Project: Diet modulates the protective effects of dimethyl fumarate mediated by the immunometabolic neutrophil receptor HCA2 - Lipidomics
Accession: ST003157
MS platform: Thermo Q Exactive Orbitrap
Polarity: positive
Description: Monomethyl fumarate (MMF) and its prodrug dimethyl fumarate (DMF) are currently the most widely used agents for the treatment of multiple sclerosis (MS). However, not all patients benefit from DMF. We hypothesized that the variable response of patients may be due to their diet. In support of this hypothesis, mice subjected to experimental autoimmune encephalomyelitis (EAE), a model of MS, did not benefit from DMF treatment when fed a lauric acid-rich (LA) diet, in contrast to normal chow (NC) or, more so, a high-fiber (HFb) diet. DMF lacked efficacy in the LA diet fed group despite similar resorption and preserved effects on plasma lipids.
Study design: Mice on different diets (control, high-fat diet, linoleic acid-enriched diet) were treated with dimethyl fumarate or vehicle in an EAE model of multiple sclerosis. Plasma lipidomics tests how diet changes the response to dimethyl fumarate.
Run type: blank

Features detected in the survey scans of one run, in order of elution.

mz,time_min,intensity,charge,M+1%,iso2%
705.586,24.46,1.8e4,-,-,-
537.168,24.46,1.8e4,-,-,-
587.868,24.48,2.0e4,-,-,-
549.842,24.48,1.9e4,-,-,-
575.522,24.50,2.1e4,-,-,-
919.816,24.50,2.0e4,-,-,-
496.422,24.50,1.7e4,-,-,-
1318.743,24.53,2.2e4,-,-,-
1097.106,24.53,2.0e4,-,-,-
626.846,24.55,3.8e4,-,-,-
1010.065,24.55,2.0e4,-,-,-
829.085,24.55,2.0e4,-,-,-
1154.182,24.58,3.3e4,-,-,-
900.801,24.58,2.8e4,1,90,-
489.147,24.58,2.1e4,-,-,-
483.460,24.58,2.1e4,-,-,-
679.900,24.58,1.9e4,-,-,-
558.908,24.58,1.7e4,-,-,-
886.853,24.60,2.3e4,-,-,-
1077.799,24.60,1.7e4,-,-,-
1183.213,24.62,2.1e4,-,-,-
519.440,24.62,2.0e4,-,-,-
600.469,24.62,1.9e4,-,-,-
1209.789,24.62,1.9e4,-,-,-
1342.788,24.62,1.7e4,-,-,-
1139.190,24.64,3.5e4,-,-,-
385.179,24.64,2.2e4,-,-,-
1238.275,24.64,2.0e4,-,-,-
829.728,24.64,1.8e4,-,-,-
836.772,24.64,1.8e4,-,-,-
1050.776,24.66,2.4e4,-,-,-
1131.770,24.66,2.2e4,-,-,-
955.001,24.66,2.2e4,-,-,-
965.050,24.66,2.0e4,-,-,-
1066.064,24.66,1.6e4,-,-,-
595.586,24.69,2.2e4,-,-,-
1010.013,24.69,1.8e4,-,-,-
411.095,24.69,1.8e4,-,-,-
914.796,24.69,1.8e4,-,-,-
666.593,24.69,1.7e4,-,-,-
